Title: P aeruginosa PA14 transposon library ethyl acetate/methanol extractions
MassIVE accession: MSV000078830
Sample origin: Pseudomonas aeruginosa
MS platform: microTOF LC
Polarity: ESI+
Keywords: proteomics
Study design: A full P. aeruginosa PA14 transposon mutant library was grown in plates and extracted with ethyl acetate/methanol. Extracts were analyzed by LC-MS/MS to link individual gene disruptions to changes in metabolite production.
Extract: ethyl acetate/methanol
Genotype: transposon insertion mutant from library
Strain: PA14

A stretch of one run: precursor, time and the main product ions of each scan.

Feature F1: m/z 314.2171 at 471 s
1) 102.1283 10
2) 146.0614 6
3) 147.0683 16
4) 161.9878 7
5) 174.0531 12
6) 175.0618 29
7) 176.0639 16
8) 187.0560 9
9) 188.0729 7
10) 189.0897 14
11) 212.0759 11
12) 216.0955 6
13) 252.1749 6
14) 314.2141 100

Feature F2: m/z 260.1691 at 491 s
1) 147.0671 20
2) 159.0688 9
3) 162.0611 3
4) 175.0632 51
5) 176.0771 13
6) 184.0783 5
7) 186.0562 8
8) 188.0756 11
9) 189.0757 6
10) 198.0763 4
11) 212.1135 4
12) 230.1569 5
13) 258.1455 7
14) 260.1693 100

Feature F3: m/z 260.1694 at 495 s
1) 120.0298 5
2) 146.0596 11
3) 147.0636 9
4) 148.0711 4
5) 159.0676 7
6) 162.0608 3
7) 172.0779 6
8) 175.0638 39
9) 176.0692 6
10) 186.0666 6
11) 188.0674 10
12) 214.1136 3
13) 258.1487 15
14) 260.1657 100

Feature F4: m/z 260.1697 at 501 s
1) 122.1056 8
2) 133.0756 6
3) 146.0617 14
4) 147.0685 14
5) 161.0722 7
6) 172.0777 7
7) 174.0650 7
8) 175.0645 100
9) 176.0722 7
10) 186.0814 14
11) 188.0722 29
12) 189.0740 8
13) 190.0843 7
14) 223.9518 8

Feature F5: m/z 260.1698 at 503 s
1) 104.0509 4
2) 146.0612 17
3) 147.0685 13
4) 159.0721 6
5) 160.0743 5
6) 161.0489 3
7) 172.0743 3
8) 175.0641 42
9) 176.0649 5
10) 186.0595 17
11) 188.0713 6
12) 189.0849 6
13) 258.1484 5
14) 260.1680 100

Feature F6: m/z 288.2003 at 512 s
1) 130.0712 5
2) 140.0625 4
3) 146.0615 8
4) 147.0706 5
5) 175.0640 35
6) 176.0675 4
7) 186.0581 44
8) 187.0609 5
9) 188.0751 12
10) 198.1007 5
11) 200.0704 5
12) 202.0948 4
13) 286.1812 38
14) 288.1969 100

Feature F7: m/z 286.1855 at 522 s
1) 133.0610 16
2) 156.9814 21
3) 170.0607 17
4) 175.0660 39
5) 176.0727 16
6) 184.0868 11
7) 186.0573 100
8) 188.0722 26
9) 200.0817 17

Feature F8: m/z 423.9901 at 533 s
1) 146.0570 14
2) 187.9813 14
3) 209.9901 13
4) 231.9974 11
5) 233.0082 11
6) 289.0131 36
7) 293.0023 19
8) 297.0497 13
9) 301.0003 21
10) 307.0181 100
11) 307.9325 12
12) 320.9927 20
13) 334.9990 12
14) 359.3222 15

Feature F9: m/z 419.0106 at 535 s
1) 174.9779 9
2) 228.9987 9
3) 247.0095 9
4) 267.9727 11
5) 268.9777 10
6) 289.0130 47
7) 290.0151 12
8) 292.9915 8
9) 300.0104 9
10) 305.0182 7
11) 307.0198 100
12) 308.0302 11
13) 321.0046 29
14) 333.9885 12

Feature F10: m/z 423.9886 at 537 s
1) 243.0780 12
2) 247.0192 34
3) 253.9596 19
4) 274.9877 11
5) 275.9822 10
6) 281.9439 10
7) 289.0127 83
8) 294.9446 16
9) 302.9913 22
10) 307.0238 100
11) 308.0160 24
12) 329.1494 12
13) 333.9946 25
14) 334.3971 12

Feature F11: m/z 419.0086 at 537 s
1) 173.9597 13
2) 187.9785 15
3) 206.9557 13
4) 209.9821 21
5) 224.9577 14
6) 276.9360 15
7) 289.0114 77
8) 291.0081 18
9) 292.9959 14
10) 305.0287 13
11) 307.0187 100
12) 308.0215 17
13) 320.9977 13
14) 333.9926 27

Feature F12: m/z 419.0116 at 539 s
1) 192.9779 10
2) 247.0164 11
3) 267.9725 9
4) 273.9894 8
5) 285.9716 9
6) 289.0114 72
7) 290.0058 29
8) 291.0110 9
9) 299.9981 9
10) 301.0069 12
11) 305.0161 13
12) 307.0228 100
13) 308.0252 46
14) 333.9970 10

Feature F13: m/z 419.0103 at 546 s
1) 143.9663 8
2) 190.9384 8
3) 209.9814 14
4) 267.9712 12
5) 282.9463 11
6) 287.0098 10
7) 289.0128 48
8) 290.0116 12
9) 293.0100 19
10) 294.9398 16
11) 298.9871 9
12) 307.0200 100
13) 308.0252 8
14) 333.9828 16

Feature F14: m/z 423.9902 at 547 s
1) 146.0539 11
2) 209.9836 17
3) 227.0055 11
4) 247.0094 10
5) 274.9938 12
6) 275.9718 10
7) 289.0117 94
8) 291.0061 24
9) 305.0259 12
10) 307.0220 100
11) 308.0239 31
12) 309.0184 13
13) 320.9956 15
14) 333.9906 51

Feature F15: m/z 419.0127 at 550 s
1) 173.9645 18
2) 179.9762 13
3) 190.9557 10
4) 201.9613 11
5) 286.9958 11
6) 289.0080 90
7) 293.0065 17
8) 305.0210 12
9) 307.0177 100
10) 308.0268 31
11) 321.0067 11
12) 330.9793 11
13) 333.9877 11
14) 358.8878 10
